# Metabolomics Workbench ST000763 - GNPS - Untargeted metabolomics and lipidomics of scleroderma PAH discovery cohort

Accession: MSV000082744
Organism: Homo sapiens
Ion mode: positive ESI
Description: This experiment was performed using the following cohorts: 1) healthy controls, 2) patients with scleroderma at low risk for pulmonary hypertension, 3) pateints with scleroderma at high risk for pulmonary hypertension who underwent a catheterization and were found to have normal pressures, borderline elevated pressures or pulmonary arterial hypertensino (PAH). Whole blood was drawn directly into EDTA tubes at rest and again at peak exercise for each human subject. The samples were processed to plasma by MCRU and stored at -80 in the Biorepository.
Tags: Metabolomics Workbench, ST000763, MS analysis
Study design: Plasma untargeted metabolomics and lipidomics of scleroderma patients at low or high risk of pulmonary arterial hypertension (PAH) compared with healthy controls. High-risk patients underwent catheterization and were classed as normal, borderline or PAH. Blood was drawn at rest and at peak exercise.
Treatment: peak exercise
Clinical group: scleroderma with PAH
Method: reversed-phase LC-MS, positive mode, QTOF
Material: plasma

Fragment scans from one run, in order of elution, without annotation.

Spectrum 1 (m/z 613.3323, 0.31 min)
> 15 %: 613.330 595.810 217.106 173.081 155.071
≤ 15 %: 604.810 540.792 531.790 509.773 477.229 433.205 401.725 393.210 389.182 345.152 305.158 261.131 208.099

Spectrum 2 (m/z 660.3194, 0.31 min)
> 15 %: 660.320 433.206 217.107 173.081 155.070
≤ 15 %: 651.802 649.308 643.289 607.246 605.281 561.252 477.230 389.184 345.153 316.154 261.134 208.100 111.046

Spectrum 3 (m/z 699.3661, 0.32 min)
> 15 %: 699.365 681.848 433.207 389.178 217.107 173.080 155.070
≤ 15 %: 693.334 690.852 649.303 595.813 573.800 477.232 434.210 345.154 316.152 261.133 208.103

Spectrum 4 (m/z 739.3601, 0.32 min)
> 15 %: 739.361 693.334 649.306 433.207 389.180 217.107 173.081 155.069
≤ 15 %: 730.848 721.842 657.825 635.804 605.278 561.251 477.231 424.202 345.154 261.132

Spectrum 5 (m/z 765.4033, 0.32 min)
> 15 %: 765.403 433.206 217.106 155.070
≤ 15 %: 747.883 693.333 650.301 649.305 639.835 605.276 561.252 477.235 434.210 389.179 345.154 316.149 261.132 173.081

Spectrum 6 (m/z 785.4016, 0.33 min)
> 15 %: 785.399 433.207 217.107 155.070
≤ 15 %: 777.364 776.884 768.352 767.880 693.331 650.308 649.300 605.282 477.233 434.208 389.181 316.151 261.134 173.081

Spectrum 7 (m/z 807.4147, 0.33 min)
> 15 %: 807.412 649.305 433.207 217.107 155.070
≤ 15 %: 798.900 790.364 789.897 693.326 681.843 605.280 477.234 434.212 389.179 345.156 316.152 261.133 173.080

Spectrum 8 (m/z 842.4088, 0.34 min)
> 15 %: 842.406 649.304 433.208 217.107 155.070
≤ 15 %: 836.732 833.894 825.363 821.384 807.362 693.330 650.311 605.281 477.231 434.213 389.179 261.133 173.080

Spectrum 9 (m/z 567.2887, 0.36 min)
> 15 %: 567.283 558.774 549.769 477.232 433.206 389.182 217.107 173.080 155.070
≤ 15 %: 539.263 532.251 494.749 424.202 345.155 316.151 261.133 208.102 111.043

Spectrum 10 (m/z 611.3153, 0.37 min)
> 15 %: 611.312 602.802 433.207 318.101 317.099 316.095 217.107 155.070
≤ 15 %: 605.273 594.284 549.770 494.751 477.236 424.202 389.178 316.152 261.134 173.081

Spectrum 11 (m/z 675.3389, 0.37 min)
> 15 %: 666.824 657.817 649.306 605.285 577.223 477.233 433.207 424.205 389.181 261.133 217.106 173.081 155.070
≤ 15 %: 658.315 561.250 370.024 345.154 316.152

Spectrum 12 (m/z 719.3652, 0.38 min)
> 15 %: 710.850 693.330 657.817 649.304 477.230 433.205 389.182 261.130 217.107 173.080 155.070
≤ 15 %: 679.837 659.224 640.300 621.236 605.273 602.800 370.027

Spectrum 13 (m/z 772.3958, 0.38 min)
> 15 %: 772.394 755.366 649.307 433.207
≤ 15 %: 737.352 693.334 605.277 539.267 477.230 389.183 323.171 261.133 217.107 173.081 155.070

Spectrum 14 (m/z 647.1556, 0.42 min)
> 15 %: 647.152 354.050

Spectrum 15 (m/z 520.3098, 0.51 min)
> 15 %: 520.313 88.114
≤ 15 %: 503.314 438.196

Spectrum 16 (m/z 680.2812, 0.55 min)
> 15 %: 437.192 294.111
≤ 15 %: 453.166 438.196 416.217 415.209 276.101

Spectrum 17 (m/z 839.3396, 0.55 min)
> 15 %: 839.338 453.166 425.135

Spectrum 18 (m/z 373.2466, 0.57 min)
> 15 %: 373.246 286.144 201.054 88.113
≤ 15 %: 356.234 332.066 135.042

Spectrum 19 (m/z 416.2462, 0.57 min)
> 15 %: 120.089 119.086
≤ 15 %: 136.084 135.081

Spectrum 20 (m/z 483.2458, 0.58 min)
> 15 %: 483.250 415.209 69.047
≤ 15 %: 466.360 466.346 466.272 465.348 448.347 430.328 429.343 423.272 423.231 412.326 412.298 397.207 320.249 135.080 119.087

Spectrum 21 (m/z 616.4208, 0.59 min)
> 15 %: 599.434 233.175 202.217 175.133 117.092
≤ 15 %: 581.428 415.250 349.257 327.201 291.217 283.178 202.160 133.088 59.052

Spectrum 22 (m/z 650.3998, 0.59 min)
> 15 %: 650.399 415.210 219.173
≤ 15 %: 454.175 437.189 432.239 281.141 236.182 236.139 235.181 119.085

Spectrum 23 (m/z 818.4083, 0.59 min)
> 15 %: 818.408 432.237 415.211 404.205 387.180
≤ 15 %: 281.137 119.086

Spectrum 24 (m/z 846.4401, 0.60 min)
> 15 %: 846.437 432.236 415.209 281.138
≤ 15 %: 397.200 295.117 135.081 119.086

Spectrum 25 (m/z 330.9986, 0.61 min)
> 15 %: 331.003 314.149 254.998 252.996 244.224 176.990 174.992 98.985
≤ 15 %: 286.143 278.219 255.249 206.087 150.030 149.026 91.054 80.975

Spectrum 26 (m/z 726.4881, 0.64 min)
> 15 %: 726.489 312.326 312.290 312.158
≤ 15 %: 432.236 415.212

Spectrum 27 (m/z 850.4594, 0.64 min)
> 15 %: 850.451 436.251 435.246 434.244 433.240 419.221 418.220 417.217 416.212 415.209
≤ 15 %: 438.193 437.188 432.237 283.143 282.142 135.080 120.090 119.086

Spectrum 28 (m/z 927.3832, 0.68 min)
> 15 %: 927.381 867.359 513.178
≤ 15 %: 453.158

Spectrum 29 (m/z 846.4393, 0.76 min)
> 15 %: 432.237 415.210
≤ 15 %: 846.440 281.138 119.086

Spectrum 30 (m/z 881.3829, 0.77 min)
> 15 %: 881.382 467.182 453.166 434.882 432.884 430.887
≤ 15 %: 451.911 449.910 447.914 322.918 320.919

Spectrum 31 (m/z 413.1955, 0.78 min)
> 15 %: 413.196 396.308 372.051 279.124 263.127 133.065
≤ 15 %: 395.937 395.922 395.180 321.283 279.152 245.116 208.954 135.083 129.056 119.086 102.131 69.038

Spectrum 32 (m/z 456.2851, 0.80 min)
> 15 %: 456.286 438.876 88.113
≤ 15 %: 439.333 439.235 421.331 403.319 385.310 327.200 326.914 324.912 212.949 98.985 59.063

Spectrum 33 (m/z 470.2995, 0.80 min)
> 15 %: 470.300 453.342 327.201 102.128
≤ 15 %: 453.319 435.343 435.304 417.344 410.169 409.311 389.334 272.262 265.182 221.141 177.112 133.086 119.084 89.062

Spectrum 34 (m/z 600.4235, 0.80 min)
> 15 %: 600.420 415.212 186.222
≤ 15 %: 583.443 415.261 371.231 281.137 274.263 273.264 272.257 230.248 177.113 135.080 133.088 119.086

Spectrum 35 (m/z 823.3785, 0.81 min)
> 15 %: 823.376 437.193 409.171
≤ 15 %: 438.196

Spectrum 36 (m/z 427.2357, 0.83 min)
> 15 %: 427.235 59.063
≤ 15 %: 410.316 410.240 409.327 409.166 392.268 391.313 373.309 363.333 284.175 283.171 177.110 133.084 119.087 101.110 88.115

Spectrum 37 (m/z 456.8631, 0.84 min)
> 15 %: 456.863
≤ 15 %: 440.248 439.883 438.884 403.314 396.963 325.907 212.946 211.946 210.949 198.987 161.131 135.083 133.101 119.085 98.986 88.114 59.064

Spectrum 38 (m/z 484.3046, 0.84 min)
> 15 %: 484.305 467.369 431.352 88.113
≤ 15 %: 449.359 416.213 413.337 403.357 395.323 389.336 283.175 272.254 251.131 100.112

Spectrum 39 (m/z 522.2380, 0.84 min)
> 15 %: 522.237 449.148 393.086
≤ 15 %: 505.210 437.193 337.022 260.992 88.113

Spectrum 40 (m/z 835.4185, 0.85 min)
> 15 %: 835.413 437.193 421.215
≤ 15 %: 420.190

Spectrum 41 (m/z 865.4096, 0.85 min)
> 15 %: 865.403 453.166 451.206 437.191
≤ 15 %: 451.159 416.214

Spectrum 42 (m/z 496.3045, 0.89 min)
> 15 %: 496.302
≤ 15 %: 494.718 479.348 461.340 454.859 438.195 437.195 397.199 283.174 272.256 263.124 197.192 119.086 100.114 83.088 59.063

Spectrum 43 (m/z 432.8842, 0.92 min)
> 15 %: 432.884 416.215 120.089 119.086
≤ 15 %: 415.213 322.917 320.920 282.142 281.138 210.950 208.952 136.084 135.081 133.065 98.985

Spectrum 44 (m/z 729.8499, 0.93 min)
> 15 %: 729.851 712.823
≤ 15 %: 394.911 392.914 284.941 282.945 172.976

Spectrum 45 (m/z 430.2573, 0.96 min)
> 15 %: 430.258 413.195 251.128 133.066 88.114
≤ 15 %: 395.186 385.200 279.124 133.101 119.085

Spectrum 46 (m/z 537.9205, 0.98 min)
> 15 %: 520.893 318.922 208.952
≤ 15 %: 537.921 202.979 98.985 93.011

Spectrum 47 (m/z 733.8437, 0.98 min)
> 15 %: 733.844 716.820
≤ 15 %: 396.908 394.910 286.940 284.943 282.945 174.973 172.976

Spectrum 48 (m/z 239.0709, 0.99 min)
> 15 %: 197.092 170.081 169.094 163.077 155.053 155.042 128.031 127.089 127.053 110.023 105.033 84.083 59.050
≤ 15 %: 197.138 155.085 152.070 98.981 57.072

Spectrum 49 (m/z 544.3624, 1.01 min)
> 15 %: 544.360 526.883 88.114
≤ 15 %: 527.892 457.298 322.916 320.921 273.261 272.258 210.950 184.073

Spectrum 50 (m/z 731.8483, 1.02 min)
> 15 %: 731.849 714.822
≤ 15 %: 396.909 394.912 392.915 284.942 282.946 174.973 172.977

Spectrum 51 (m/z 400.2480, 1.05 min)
> 15 %: 400.248 88.114
≤ 15 %: 233.118 133.065

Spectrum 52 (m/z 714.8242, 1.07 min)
> 15 %: 714.824 172.976
≤ 15 %: 652.219 602.852 437.192 432.883 396.905 394.911 392.912 385.197 320.924 284.941 282.943 274.274 258.277 210.947 174.975 136.999

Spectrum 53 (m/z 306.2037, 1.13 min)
> 15 %: 306.203 219.175
≤ 15 %: 203.143

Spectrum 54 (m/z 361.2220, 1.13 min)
> 15 %: 361.226 301.140 259.154 240.989 185.081 129.018
≤ 15 %: 344.233 301.042 287.155 283.287 278.152 240.232 164.081 163.076 139.003 111.009 105.037 68.998

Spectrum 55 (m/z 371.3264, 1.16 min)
> 15 %: 371.328 215.083 159.020 88.113
≤ 15 %: 211.050 147.118 95.050 83.049 71.049 57.072

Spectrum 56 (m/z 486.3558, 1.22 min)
> 15 %: 486.354 469.384 451.375 433.367 415.351 405.375 88.113
≤ 15 %: 469.266 451.339 451.306 451.246 399.252 387.333 291.232 263.238 258.284 173.135 119.087

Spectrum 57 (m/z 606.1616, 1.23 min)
> 15 %: 606.158
≤ 15 %: 604.232 548.340 547.236 547.194 526.433 496.190 386.221 367.188 288.245 172.977 120.056 104.108

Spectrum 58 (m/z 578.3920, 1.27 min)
> 15 %: 578.389 520.339
≤ 15 %: 502.329 184.072

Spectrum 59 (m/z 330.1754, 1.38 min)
> 15 %: 313.145 205.085 149.023 91.055
≤ 15 %: 295.258 295.222 274.104 272.260 270.241 218.040 186.082 185.084 158.015 157.012 140.008 139.001 130.023 129.018

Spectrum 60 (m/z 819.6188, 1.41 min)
> 15 %: 819.619 520.339
≤ 15 %: 802.832 502.328

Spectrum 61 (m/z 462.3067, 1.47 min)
> 15 %: 427.309 403.233 60.083 59.063
≤ 15 %: 445.332 409.312 329.161 299.257 185.080 60.066

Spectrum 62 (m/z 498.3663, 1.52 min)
> 15 %: 480.334 186.078 185.077 184.074 104.108
≤ 15 %: 315.283 124.999 105.111 86.098

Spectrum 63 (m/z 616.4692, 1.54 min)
> 15 %: 616.473 518.326 513.186 214.254
≤ 15 %: 599.390 557.167 534.293 459.248 453.183 361.253

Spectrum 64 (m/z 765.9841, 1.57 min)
> 15 %: 765.984 518.320 459.247
≤ 15 %: 519.328

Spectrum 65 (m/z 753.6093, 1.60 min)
> 15 %: 753.610 496.334
≤ 15 %: 518.324 478.327 426.362 184.073

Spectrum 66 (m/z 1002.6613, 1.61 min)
> 15 %: 1002.656 991.670
≤ 15 %: 992.669 518.318 496.338

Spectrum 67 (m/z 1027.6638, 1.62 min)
> 15 %: 1027.661 1014.664 518.320
≤ 15 %: 1015.670 1014.578 1013.661 991.669 545.340 544.341 532.326 520.341 520.325 519.329 497.340 496.342 460.243 459.242

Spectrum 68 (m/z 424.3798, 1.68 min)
> 15 %: 407.337 239.149 133.086 89.061
≤ 15 %: 177.112

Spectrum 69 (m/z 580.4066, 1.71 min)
> 15 %: 580.407 522.355
≤ 15 %: 504.345 184.073

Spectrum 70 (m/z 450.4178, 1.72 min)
> 15 %: 450.414 433.206 433.153 88.113
≤ 15 %: 432.888 415.321 389.180 217.104 155.072

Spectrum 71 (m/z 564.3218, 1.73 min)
> 15 %: 564.321 547.270 340.255 339.253 88.113
≤ 15 %: 547.332 529.436 529.424 477.218 465.218 413.192 331.143 286.314 279.122 235.146 133.066 119.083 100.114

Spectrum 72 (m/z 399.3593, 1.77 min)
> 15 %: 399.359 299.159 199.071 88.113
≤ 15 %: 382.339 381.321 358.169 338.974 336.322 101.095 88.078 57.073

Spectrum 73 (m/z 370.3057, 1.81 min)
> 15 %: 370.308 59.063
≤ 15 %: 353.300 353.233 335.298 328.318 310.241 267.271 133.064 88.113

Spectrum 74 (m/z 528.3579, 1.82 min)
> 15 %: 528.365 487.200 469.290
≤ 15 %: 511.407 425.267 345.299 339.290 219.054 161.022 104.108
